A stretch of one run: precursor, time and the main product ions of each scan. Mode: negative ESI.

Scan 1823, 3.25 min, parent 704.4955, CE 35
91.0569(81%)
107.0789(79%)
154.9727(89%)
198.9445(89%)
204.1424(80%)
216.9441(100%)
228.1309(86%)
274.2766(94%)
443.7993(90%)
579.0194(89%)

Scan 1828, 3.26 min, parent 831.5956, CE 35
124.8807(6%)
179.1071(11%)
212.1204(10%)
254.7144(8%)
255.2306(10%)
420.0258(9%)
533.4404(11%)
666.8923(10%)
831.5955(100%)

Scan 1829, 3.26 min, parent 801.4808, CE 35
100.9330(88%)
115.9201(38%)
158.9745(100%)
220.9317(31%)
266.8595(30%)
269.2061(30%)
285.2189(34%)
624.9268(32%)
626.2351(33%)
630.9662(31%)

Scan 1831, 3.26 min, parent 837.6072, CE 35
121.9765(6%)
125.0963(10%)
177.1739(7%)
184.8887(8%)
255.2310(13%)
285.1146(10%)
354.1856(9%)
384.1829(9%)
384.7596(9%)
837.6036(100%)

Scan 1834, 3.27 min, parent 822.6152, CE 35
108.8606(9%)
125.0968(17%)
142.0949(14%)
154.9240(14%)
204.1410(12%)
343.6532(15%)
477.3942(18%)
808.1081(15%)
822.6125(100%)

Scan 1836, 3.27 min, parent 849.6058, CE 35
145.8158(10%)
209.7594(11%)
255.2316(18%)
281.2463(19%)
442.6522(12%)
481.3716(12%)
731.3920(13%)
783.3013(12%)
831.5941(28%)
849.6055(100%)

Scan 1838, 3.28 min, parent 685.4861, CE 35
127.9225(30%)
142.1628(38%)
157.0159(36%)
255.2309(100%)
265.8206(34%)
312.7263(35%)
507.3193(36%)
614.9057(35%)

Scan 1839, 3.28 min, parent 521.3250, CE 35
112.9849(51%)
163.1119(65%)
180.9720(10%)
248.8986(26%)
248.9592(20%)
316.8860(17%)
384.8731(10%)
460.2968(67%)
475.3206(53%)
477.3933(100%)

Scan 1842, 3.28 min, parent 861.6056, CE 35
281.2476(39%)
343.9176(24%)
369.2564(26%)
448.7328(24%)
454.8441(24%)
524.0151(27%)
569.7392(23%)
667.9398(26%)
843.5961(59%)
861.6060(100%)

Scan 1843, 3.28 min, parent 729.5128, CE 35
124.1087(16%)
142.9126(16%)
281.2488(100%)
507.8306(20%)
692.8721(18%)

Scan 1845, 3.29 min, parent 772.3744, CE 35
100.9330(58%)
115.9201(42%)
124.9370(15%)
136.8800(15%)
158.9744(100%)
362.3855(19%)
382.7015(20%)
462.2842(49%)
594.3818(57%)
726.4740(26%)

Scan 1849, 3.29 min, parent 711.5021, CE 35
139.0071(57%)
190.8535(46%)
235.8649(42%)
281.2483(100%)
583.2584(51%)
589.3825(50%)
603.9948(49%)
647.3359(48%)

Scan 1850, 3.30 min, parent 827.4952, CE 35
100.9329(71%)
110.1064(10%)
115.9198(58%)
158.9745(100%)
255.2299(18%)
344.8681(15%)
748.5531(19%)
790.2574(18%)

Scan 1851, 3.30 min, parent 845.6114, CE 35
100.9330(9%)
135.0373(8%)
140.8381(8%)
281.2471(22%)
372.6999(12%)
374.6514(10%)
462.1962(13%)
737.1432(12%)
778.1861(11%)
845.6089(100%)

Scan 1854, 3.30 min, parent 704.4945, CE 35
87.0358(90%)
89.8665(95%)
117.8361(92%)
369.1381(94%)
535.1258(86%)
544.7585(97%)
665.0048(100%)

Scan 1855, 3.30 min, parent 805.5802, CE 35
100.9326(13%)
244.2708(12%)
255.2315(18%)
403.2618(14%)
552.6408(14%)
618.0876(11%)
627.5192(75%)
647.4157(14%)
759.6161(31%)
805.5792(100%)

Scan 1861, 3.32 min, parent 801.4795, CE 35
100.9329(83%)
115.9199(46%)
158.9744(100%)
178.0772(10%)
244.2683(11%)
322.6631(11%)
399.3699(13%)
414.7151(12%)
490.5338(14%)
533.7122(13%)

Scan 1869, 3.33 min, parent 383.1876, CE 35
84.9381(3%)
99.9251(11%)
100.9329(5%)
115.9200(4%)
116.9278(36%)
253.2532(1%)
339.1980(3%)
353.1759(2%)
371.1882(2%)
383.1877(100%)

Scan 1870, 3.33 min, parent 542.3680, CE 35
93.0645(70%)
106.0035(97%)
106.9149(91%)
163.1568(74%)
252.9632(80%)
255.8809(100%)
342.9228(85%)

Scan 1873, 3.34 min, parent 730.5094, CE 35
100.9335(25%)
107.0289(17%)
158.9752(16%)
281.2487(22%)
282.2512(18%)
283.2640(37%)
462.2875(91%)
552.3379(97%)
594.3854(63%)
684.4359(100%)

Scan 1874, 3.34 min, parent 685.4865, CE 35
157.1595(13%)
174.9549(30%)
209.1161(17%)
255.2313(100%)
413.2201(48%)
506.3225(13%)
507.3212(18%)
542.8153(14%)
630.5594(13%)
639.4169(25%)

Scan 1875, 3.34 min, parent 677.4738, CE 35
104.0077(12%)
107.0111(14%)
122.0686(16%)
243.1219(12%)
257.2754(13%)
284.2830(12%)
329.2809(12%)
409.3099(25%)
461.7918(12%)
471.2650(100%)

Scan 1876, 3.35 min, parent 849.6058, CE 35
255.2319(58%)
281.2477(28%)
293.2092(25%)
302.0966(21%)
483.9270(20%)
518.5865(20%)
750.7353(20%)
797.9220(20%)
831.5916(60%)
849.6051(100%)

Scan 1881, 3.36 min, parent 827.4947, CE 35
100.9328(79%)
115.9200(32%)
158.9745(100%)
194.9576(35%)
255.2302(32%)
416.2776(33%)
422.4501(33%)
536.3389(30%)
744.9564(40%)
785.4301(36%)

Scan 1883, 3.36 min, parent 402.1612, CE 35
99.9250(14%)
129.9749(20%)
189.8543(11%)
209.0298(11%)
228.1762(12%)
229.2094(12%)
248.0708(12%)
314.9198(13%)
366.1851(30%)
402.1614(100%)

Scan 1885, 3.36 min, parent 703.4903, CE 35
100.9464(13%)
107.0870(14%)
155.1078(13%)
171.1024(17%)
209.1177(12%)
238.1646(12%)
255.2333(100%)
332.1391(12%)
420.6614(12%)
454.0456(12%)

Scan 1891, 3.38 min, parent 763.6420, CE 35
137.0599(29%)
193.0866(7%)
283.2631(17%)
341.3044(50%)
359.9591(7%)
411.3871(8%)
419.3510(100%)
479.3727(11%)
627.5182(77%)
717.5687(48%)

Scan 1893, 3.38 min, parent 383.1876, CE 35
84.9380(6%)
99.9251(16%)
100.9329(10%)
115.9199(5%)
116.9277(53%)
321.1876(1%)
339.1978(4%)
353.1775(2%)
371.1874(2%)
383.1876(100%)

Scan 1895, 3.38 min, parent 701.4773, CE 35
81.0798(10%)
107.1119(15%)
141.0920(10%)
157.0866(10%)
210.9599(9%)
255.2332(100%)
280.8171(11%)
282.2754(10%)
296.0928(10%)
558.2736(12%)

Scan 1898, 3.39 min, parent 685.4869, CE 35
155.1068(19%)
174.9552(17%)
209.1169(28%)
255.2313(100%)
309.2048(8%)
413.2196(38%)
481.2080(17%)
505.3168(9%)
507.3181(18%)
639.4141(16%)

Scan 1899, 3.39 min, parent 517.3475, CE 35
137.0600(38%)
151.0755(7%)
155.0706(11%)
193.0860(8%)
341.3046(75%)
413.3410(8%)
419.3514(100%)
421.3575(18%)
479.3724(22%)
517.3495(7%)

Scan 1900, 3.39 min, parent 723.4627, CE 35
99.0090(53%)
125.0970(100%)
187.0972(67%)
188.9414(44%)
199.1692(42%)
255.2318(55%)
447.3633(51%)
539.7896(50%)
625.0628(51%)
692.2007(43%)

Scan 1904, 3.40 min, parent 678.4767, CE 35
119.1591(86%)
148.8607(82%)
151.8560(86%)
182.7824(78%)
195.0632(85%)
224.0063(100%)
246.2054(78%)
251.8197(81%)
409.9826(84%)
422.2177(80%)

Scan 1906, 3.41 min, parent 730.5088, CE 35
100.9336(7%)
281.2490(25%)
282.2524(23%)
283.2646(58%)
284.2686(28%)
375.2408(8%)
462.2876(74%)
552.3382(74%)
594.3853(56%)
684.4355(100%)

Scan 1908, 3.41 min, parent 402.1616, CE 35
68.0255(16%)
73.9212(15%)
118.8991(23%)
124.9177(19%)
129.9749(24%)
159.8921(16%)
243.1951(19%)
366.1854(33%)
402.1616(100%)

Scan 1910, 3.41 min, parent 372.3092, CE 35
93.9745(87%)
171.8235(100%)
188.1023(80%)
193.8592(90%)

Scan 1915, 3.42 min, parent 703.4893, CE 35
106.9847(27%)
170.9175(28%)
255.2332(100%)
276.0011(29%)
283.2635(29%)
421.9761(30%)
453.8072(29%)
631.8022(30%)
673.1056(28%)
703.4937(71%)

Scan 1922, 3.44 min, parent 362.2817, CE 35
61.9877(100%)
92.1226(35%)
96.9951(36%)
107.0968(44%)
145.0593(37%)
199.0773(39%)
317.8465(45%)

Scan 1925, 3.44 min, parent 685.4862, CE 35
81.9590(14%)
107.0340(17%)
137.0963(18%)
155.1069(25%)
174.9550(17%)
209.1173(31%)
255.2312(100%)
413.2192(29%)
507.3193(36%)
639.4182(24%)

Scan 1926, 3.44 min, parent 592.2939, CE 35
124.8502(28%)
154.0755(22%)
191.7957(22%)
236.2411(24%)
251.9982(26%)
398.8314(25%)
419.2367(30%)
455.7313(30%)
592.2944(100%)

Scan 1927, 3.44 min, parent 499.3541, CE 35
102.2735(13%)
126.2894(13%)
147.2939(21%)
147.3039(25%)
147.3132(59%)
147.3236(28%)
147.3330(19%)
173.4042(100%)
255.2325(14%)
280.4912(13%)

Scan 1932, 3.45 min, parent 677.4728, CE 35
159.0002(67%)
224.1764(72%)
346.9323(84%)
603.8275(100%)

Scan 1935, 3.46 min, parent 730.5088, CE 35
100.9339(22%)
149.0094(13%)
158.9756(23%)
165.0411(46%)
223.0289(13%)
281.2498(18%)
462.2881(70%)
552.3383(68%)
594.3848(47%)
684.4361(100%)

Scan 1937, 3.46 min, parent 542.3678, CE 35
107.0753(74%)
139.1632(79%)
146.9827(91%)
277.7661(100%)

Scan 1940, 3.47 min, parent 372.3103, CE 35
68.9201(83%)
112.0782(100%)
164.8434(76%)
170.9042(92%)
193.1261(80%)
207.7688(87%)
236.0733(90%)

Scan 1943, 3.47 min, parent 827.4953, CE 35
100.9329(90%)
115.9199(47%)
120.0078(4%)
158.9744(100%)
169.9227(6%)
177.8659(5%)
243.9969(6%)
340.7372(7%)
402.4741(6%)
688.8104(7%)

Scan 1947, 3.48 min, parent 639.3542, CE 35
100.9330(91%)
115.9200(47%)
158.9746(100%)
176.0828(5%)
196.0642(5%)
383.8755(4%)
385.1789(4%)
521.5674(5%)
627.6106(5%)

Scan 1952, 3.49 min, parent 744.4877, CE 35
124.9127(65%)
152.1720(60%)
173.8322(63%)
294.2408(71%)
297.8308(80%)
466.6630(76%)
481.3324(76%)
493.3807(100%)

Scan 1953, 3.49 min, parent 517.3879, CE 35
112.9848(100%)
137.0600(42%)
164.0468(34%)
179.9975(21%)
183.9502(21%)
256.1017(23%)
341.3038(33%)
419.3491(35%)
439.4001(22%)
517.3881(76%)

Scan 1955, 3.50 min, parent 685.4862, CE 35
88.8857(23%)
106.9817(24%)
112.9846(31%)
155.1071(25%)
166.8934(28%)
173.1234(22%)
255.2312(100%)
281.0163(21%)
321.3695(23%)
507.3194(37%)

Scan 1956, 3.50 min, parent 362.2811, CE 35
61.9879(36%)
98.7831(19%)
103.8404(19%)
124.7014(25%)
173.4010(33%)
173.4097(100%)
260.9669(22%)

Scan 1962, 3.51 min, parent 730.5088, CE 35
91.0221(29%)
100.9337(31%)
149.0097(25%)
158.9756(37%)
165.0411(100%)
223.0291(26%)
462.2879(52%)
552.3387(47%)
594.3856(43%)
684.4358(52%)

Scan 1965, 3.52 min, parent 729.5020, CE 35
82.0326(5%)
91.0221(24%)
149.0098(22%)
165.0411(100%)
223.0287(30%)
239.0600(16%)
270.3111(5%)
281.2491(19%)
283.2644(7%)
556.7152(5%)

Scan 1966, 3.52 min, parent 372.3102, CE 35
112.9849(100%)
205.8892(81%)
220.8588(77%)
344.1170(91%)
352.3513(85%)

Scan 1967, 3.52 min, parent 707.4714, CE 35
107.0554(100%)
114.1281(69%)
158.9419(79%)
173.0571(87%)
352.6621(87%)
478.4200(82%)

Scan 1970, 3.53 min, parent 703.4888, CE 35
172.7615(8%)
173.4068(100%)
233.8038(8%)
278.3673(8%)
305.7371(8%)
363.4547(8%)

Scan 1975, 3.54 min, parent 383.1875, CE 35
84.0088(28%)
91.8870(29%)
116.9278(49%)
136.0985(26%)
203.9634(26%)
244.1799(26%)
256.2096(27%)
338.0838(28%)
373.2853(27%)
383.1885(100%)

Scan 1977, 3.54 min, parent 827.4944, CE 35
100.9329(81%)
115.9199(61%)
158.9744(100%)
176.1400(25%)
323.1339(25%)
352.9162(27%)
645.2339(33%)
705.4287(23%)
735.1194(31%)
735.8639(26%)

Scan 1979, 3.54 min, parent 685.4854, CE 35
112.9849(43%)
158.8696(33%)
162.0235(32%)
185.7745(32%)
204.7598(31%)
208.9018(29%)
255.2308(100%)
481.3546(36%)
521.9293(33%)
639.4116(58%)

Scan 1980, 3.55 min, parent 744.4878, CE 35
97.9426(47%)
99.9147(47%)
223.8053(81%)
301.8285(81%)
305.8936(93%)
346.0858(88%)
361.7039(88%)
375.6736(84%)
446.7998(90%)
461.9728(100%)

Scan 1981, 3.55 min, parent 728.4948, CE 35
112.9857(87%)
142.8280(69%)
171.1034(93%)
213.0447(79%)
263.2928(85%)
327.3652(100%)
440.2390(91%)
647.4946(83%)

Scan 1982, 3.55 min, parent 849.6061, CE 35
176.7906(58%)
176.9072(58%)
241.1709(58%)
244.0531(72%)
255.2308(100%)
285.1774(63%)
297.2414(91%)
364.0250(68%)
455.9546(72%)
540.8412(70%)

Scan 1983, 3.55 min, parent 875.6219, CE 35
102.0548(19%)
110.9419(24%)
196.1721(34%)
199.0456(30%)
246.1142(30%)
258.2025(34%)
281.2473(72%)
857.6144(73%)
861.7219(45%)
875.6244(100%)

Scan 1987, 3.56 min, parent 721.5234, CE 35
113.0244(61%)
135.0717(31%)
223.2334(27%)
322.6816(30%)
347.0471(29%)
504.5268(29%)
541.8575(30%)
546.0171(31%)
717.4597(38%)
721.5275(100%)

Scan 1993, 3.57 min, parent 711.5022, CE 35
142.1661(21%)
155.1075(26%)
189.8444(25%)
206.2350(24%)
238.2210(23%)
281.2496(100%)
293.7788(25%)
550.3447(24%)
601.5944(24%)
632.3441(27%)

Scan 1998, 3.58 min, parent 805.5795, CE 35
111.0810(15%)
182.1112(12%)
281.2469(24%)
383.1329(12%)
439.3000(13%)
627.5176(74%)
639.9579(14%)
759.6146(40%)
762.9639(13%)
805.5786(100%)

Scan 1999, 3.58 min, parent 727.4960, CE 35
91.1088(28%)
112.9855(78%)
281.2490(100%)
335.8440(35%)
388.0145(43%)

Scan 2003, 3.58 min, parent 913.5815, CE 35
169.1979(7%)
208.0561(6%)
220.1755(7%)
240.8685(7%)
257.1531(18%)
277.1782(10%)
314.9834(7%)
320.0228(7%)
867.5936(10%)
913.5799(100%)

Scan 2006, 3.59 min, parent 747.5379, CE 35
113.0237(25%)
125.0964(35%)
152.9224(13%)
214.0094(14%)
274.8500(16%)
279.9543(16%)
298.3170(18%)
613.7202(16%)
613.7770(15%)
747.5381(100%)

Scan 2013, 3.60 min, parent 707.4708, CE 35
99.0089(100%)
248.0872(71%)
249.2614(61%)
336.7837(64%)
628.1663(70%)

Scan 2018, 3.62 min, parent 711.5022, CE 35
90.1033(23%)
105.0037(26%)
107.9200(19%)
117.9813(21%)
191.0050(20%)
279.0561(21%)
281.2492(100%)
403.3075(24%)
416.8782(27%)
646.1426(26%)

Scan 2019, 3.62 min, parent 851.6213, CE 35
255.2310(48%)
281.2465(18%)
295.2255(26%)
571.3137(22%)
579.2501(22%)
737.0039(21%)
738.3675(18%)
759.6511(20%)
833.6141(41%)
851.6192(100%)

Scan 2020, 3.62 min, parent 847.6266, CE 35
156.8479(9%)
178.9070(9%)
281.2477(21%)
375.0064(11%)
583.3801(12%)
643.7255(10%)
738.1735(13%)
768.3895(15%)
780.2474(12%)
847.6240(100%)

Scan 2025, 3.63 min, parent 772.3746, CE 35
100.9330(52%)
115.9199(38%)
158.9745(100%)
166.0449(13%)
462.2858(30%)
487.4372(15%)
594.3809(71%)
645.0074(13%)
726.4782(19%)
769.0594(16%)

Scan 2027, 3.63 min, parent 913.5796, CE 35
124.8766(3%)
257.1530(17%)
281.2490(3%)
289.2497(3%)
356.8905(4%)
365.3934(3%)
379.2655(3%)
488.8651(4%)
605.3811(9%)
913.5782(100%)

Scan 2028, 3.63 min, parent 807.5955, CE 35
100.9330(14%)
158.9749(14%)
194.9097(9%)
221.1687(9%)
255.2314(21%)
357.0343(10%)
629.5205(12%)
761.4233(21%)
795.9592(11%)
807.5940(100%)

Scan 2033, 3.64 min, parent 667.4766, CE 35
137.1768(74%)
234.7858(71%)
243.0954(69%)
431.8149(71%)
492.8769(75%)
551.0331(100%)

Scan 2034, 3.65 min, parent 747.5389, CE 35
113.0236(22%)
125.0966(15%)
176.9323(14%)
206.8731(14%)
224.7906(13%)
228.7875(13%)
301.7512(18%)
308.6777(13%)
333.2655(13%)
747.5386(100%)

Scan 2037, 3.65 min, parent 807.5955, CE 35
155.1069(81%)
158.9743(30%)
184.9265(25%)
199.0962(33%)
233.1847(26%)
255.2321(100%)
297.2410(44%)
337.1274(31%)
391.9433(32%)
763.4216(37%)

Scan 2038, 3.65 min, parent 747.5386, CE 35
125.0964(100%)
170.9061(23%)
283.7025(30%)
321.9710(22%)

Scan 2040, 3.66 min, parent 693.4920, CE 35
266.1723(52%)
466.1896(62%)
489.4294(58%)
609.1913(51%)
629.5222(68%)
647.3317(100%)
653.5335(61%)

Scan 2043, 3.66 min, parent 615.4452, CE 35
127.8817(73%)
137.1024(78%)
138.8735(65%)
168.8157(64%)
187.0969(100%)
320.7754(77%)
322.0615(76%)
340.8941(77%)
530.9761(71%)
552.5172(79%)

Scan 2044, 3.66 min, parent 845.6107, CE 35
100.9331(13%)
281.2472(20%)
410.9520(18%)
550.7328(18%)
773.1486(16%)
845.6110(100%)

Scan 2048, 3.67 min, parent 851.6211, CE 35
255.2317(31%)
295.2265(37%)
297.2405(21%)
335.3955(24%)
375.0488(21%)
451.8173(22%)
726.5145(22%)
811.4005(21%)
833.6202(33%)
851.6209(100%)

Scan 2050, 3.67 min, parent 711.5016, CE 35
81.4792(7%)
138.7514(7%)
157.2705(7%)
171.7373(7%)
173.4041(100%)
184.2070(8%)
212.9064(8%)
222.3989(7%)
264.6790(8%)
281.2486(25%)

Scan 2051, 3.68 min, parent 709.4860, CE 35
91.8641(58%)
112.9856(99%)
158.1953(63%)
167.9184(73%)
254.0366(65%)
255.2330(65%)
281.2484(100%)
324.1066(63%)
625.9323(64%)

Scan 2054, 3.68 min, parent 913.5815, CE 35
231.8281(7%)
232.1704(6%)
245.8083(7%)
257.1529(18%)
269.9550(6%)
353.7424(6%)
447.7567(7%)
605.3799(9%)
696.9858(7%)
913.5800(100%)

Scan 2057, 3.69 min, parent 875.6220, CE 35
245.1616(32%)
281.2465(49%)
295.2278(41%)
295.2839(32%)
364.7780(34%)
500.9385(36%)
531.5607(34%)
730.8729(45%)
857.6103(50%)
875.6268(100%)

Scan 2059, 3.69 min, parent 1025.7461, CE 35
107.0840(58%)
114.1355(58%)
124.8993(74%)
129.9504(75%)
152.1138(74%)
250.8578(100%)
263.0938(79%)
263.1119(88%)
400.2215(100%)
953.1022(96%)

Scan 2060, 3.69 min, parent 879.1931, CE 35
107.0166(79%)
134.0650(68%)
145.1117(72%)
145.9695(70%)
155.0791(70%)
165.8713(92%)
168.0296(71%)
316.8640(100%)
489.6956(93%)
511.7985(89%)

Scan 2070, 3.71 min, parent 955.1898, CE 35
103.0533(40%)
107.0258(58%)
126.8648(46%)
128.0943(49%)
271.2806(69%)
276.9491(68%)
491.3284(77%)
644.8060(100%)
671.1214(72%)
916.6002(92%)

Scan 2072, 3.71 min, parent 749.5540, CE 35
125.0961(21%)
187.0958(14%)
194.2051(13%)
236.9848(13%)
293.2309(12%)
346.0188(13%)
471.3307(19%)
720.9891(14%)
749.5531(100%)

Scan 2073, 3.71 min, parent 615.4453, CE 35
88.8596(15%)
147.3023(20%)
147.3116(63%)
147.3214(25%)
147.3302(22%)
147.3387(15%)
173.4052(100%)
283.2640(13%)
542.7322(13%)
600.9603(13%)

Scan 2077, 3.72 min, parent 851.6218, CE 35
109.8686(11%)
255.2316(78%)
281.2462(19%)
295.2278(22%)
301.1681(17%)
672.9673(21%)
697.5568(20%)
813.9309(21%)
833.6098(34%)
851.6243(100%)

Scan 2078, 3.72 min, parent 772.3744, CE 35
100.9329(70%)
115.9199(64%)
158.9744(79%)
303.8880(17%)
306.3621(16%)
449.9052(17%)
462.2838(57%)
567.0909(21%)
594.3813(100%)
726.4776(38%)

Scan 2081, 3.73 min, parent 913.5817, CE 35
153.0819(13%)
159.1724(12%)
176.8712(14%)
257.1537(18%)
306.6846(17%)
458.4782(16%)
579.8368(15%)
629.8668(18%)
777.2612(16%)
913.5800(100%)

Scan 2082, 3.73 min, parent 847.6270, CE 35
150.9134(8%)
151.9447(8%)
263.7471(11%)
281.2472(16%)
346.1718(10%)
430.2675(10%)
660.0239(11%)
690.6067(10%)
823.4307(12%)
847.6249(100%)

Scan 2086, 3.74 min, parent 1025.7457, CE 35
123.1342(29%)
155.1916(34%)
161.1884(32%)
281.2472(100%)
303.1260(45%)
329.2313(42%)
425.0022(38%)
512.2205(48%)
525.1981(43%)
525.6382(45%)

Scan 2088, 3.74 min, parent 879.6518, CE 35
125.0964(10%)
281.2468(20%)
371.2783(12%)
381.2751(7%)
405.1581(8%)
525.3777(8%)
634.0396(8%)
683.9981(9%)
848.1396(10%)
879.6527(100%)

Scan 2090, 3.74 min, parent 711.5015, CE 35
91.1257(24%)
281.2490(100%)
325.0929(33%)
407.7555(31%)
537.0089(31%)
582.6149(27%)

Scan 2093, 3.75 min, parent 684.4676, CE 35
100.9327(23%)
112.9848(43%)
157.8438(24%)
158.9744(32%)
190.7971(22%)
191.0654(30%)
200.8582(23%)
506.3202(100%)
632.1302(28%)
638.4155(62%)

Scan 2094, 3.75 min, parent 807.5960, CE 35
95.1082(7%)
100.9329(22%)
149.8988(8%)
158.9745(32%)
223.8298(11%)
445.7366(12%)
482.3687(15%)
629.5175(22%)
761.4199(23%)
807.5952(100%)

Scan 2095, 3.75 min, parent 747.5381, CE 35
113.0237(23%)
164.8421(19%)
224.7698(19%)
239.9708(21%)
283.2783(18%)
348.9731(21%)
454.0754(24%)
457.2925(23%)
545.7288(20%)
747.5388(100%)

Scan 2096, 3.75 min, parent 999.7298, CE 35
108.9585(22%)
117.9623(27%)
119.9611(24%)
180.2070(39%)
255.2319(100%)
311.2216(41%)
329.2309(85%)
419.5046(38%)
432.2159(45%)
735.0516(46%)

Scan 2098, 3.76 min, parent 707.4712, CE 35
86.9348(80%)
110.1083(84%)
124.8903(92%)
160.8691(79%)
228.2038(88%)
264.7292(95%)
487.5805(89%)
507.4539(81%)
515.3657(84%)
584.7322(100%)

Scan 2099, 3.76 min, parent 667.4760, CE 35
89.0061(83%)
106.9680(97%)
128.1699(87%)
153.8687(96%)
197.8661(92%)
393.0469(100%)
568.8707(89%)

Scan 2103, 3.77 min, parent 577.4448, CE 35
98.9115(32%)
174.9550(43%)
219.1743(100%)
272.2493(35%)
304.9145(46%)
470.8093(35%)
490.3485(35%)
533.4558(69%)
534.7269(35%)
573.2288(33%)

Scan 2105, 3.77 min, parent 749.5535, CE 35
125.0962(28%)
179.8207(18%)
182.1487(17%)
227.2002(20%)
231.7322(18%)
391.8836(18%)
454.0460(20%)
471.3286(30%)
644.9498(23%)
749.5518(100%)

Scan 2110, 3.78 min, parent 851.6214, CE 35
181.1228(30%)
185.0309(19%)
255.2313(43%)
295.2253(31%)
354.2761(26%)
514.1934(21%)
565.3961(23%)
752.6973(24%)
833.6119(66%)
851.6206(100%)

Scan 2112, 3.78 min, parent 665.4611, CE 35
93.9873(89%)
124.8384(85%)
201.0112(82%)
204.0265(92%)
276.9173(99%)
484.1571(94%)
615.3721(100%)

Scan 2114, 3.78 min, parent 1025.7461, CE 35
112.0015(16%)
126.0357(20%)
277.7578(28%)
281.2468(100%)
329.2313(39%)
356.6505(30%)
460.0414(27%)
602.3577(28%)
773.7948(29%)
819.6047(31%)

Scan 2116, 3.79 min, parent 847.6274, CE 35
185.1169(9%)
281.2468(16%)
297.2415(9%)
306.2595(5%)
456.7838(5%)
466.9284(5%)
604.4075(6%)
651.9958(5%)
832.0603(7%)
847.6262(100%)

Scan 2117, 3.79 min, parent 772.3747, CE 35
100.9329(65%)
115.9198(36%)
157.8316(18%)
158.9744(100%)
245.8285(17%)
290.3027(17%)
462.2845(59%)
463.2170(18%)
594.3802(67%)
726.4771(59%)

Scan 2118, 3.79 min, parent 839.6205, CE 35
97.9891(17%)
99.9682(17%)
99.9961(18%)
108.9490(18%)
111.0127(17%)
255.2317(37%)
429.3680(32%)
672.4956(36%)
839.6229(100%)

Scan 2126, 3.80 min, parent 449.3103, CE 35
74.0421(25%)
127.0393(37%)
139.0756(59%)
178.1096(21%)
194.9562(24%)
219.7782(24%)
407.3510(100%)

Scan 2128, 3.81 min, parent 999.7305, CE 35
219.7464(22%)
240.2025(19%)
255.2315(100%)
301.8923(20%)
311.2209(23%)
329.2321(59%)
360.1866(20%)
567.4604(30%)
591.4329(18%)
827.1147(19%)

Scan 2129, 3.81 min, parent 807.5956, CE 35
100.9331(18%)
115.9200(10%)
155.1061(10%)
158.9746(21%)
255.2312(17%)
488.8677(10%)
629.5236(22%)
761.4180(23%)
761.6182(12%)
807.5950(100%)

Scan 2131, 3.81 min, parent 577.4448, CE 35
76.0063(40%)
107.1316(47%)
108.9635(34%)
174.9552(55%)
182.8089(41%)
211.1629(41%)
219.1743(100%)
304.9130(68%)
314.0793(37%)
533.4552(80%)

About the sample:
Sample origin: Homo sapiens
Instrument: Obitrap ID-X Tribrid
Study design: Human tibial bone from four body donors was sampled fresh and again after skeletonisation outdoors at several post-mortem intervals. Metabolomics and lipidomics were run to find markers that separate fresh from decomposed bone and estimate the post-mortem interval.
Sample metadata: material: tibial bone; method: HILIC, negative ESI, metabolomics; decomposition stage: Fresh; clinical group: deceased body donor; time: 2-10 days (fresh, pre-placement)
Study: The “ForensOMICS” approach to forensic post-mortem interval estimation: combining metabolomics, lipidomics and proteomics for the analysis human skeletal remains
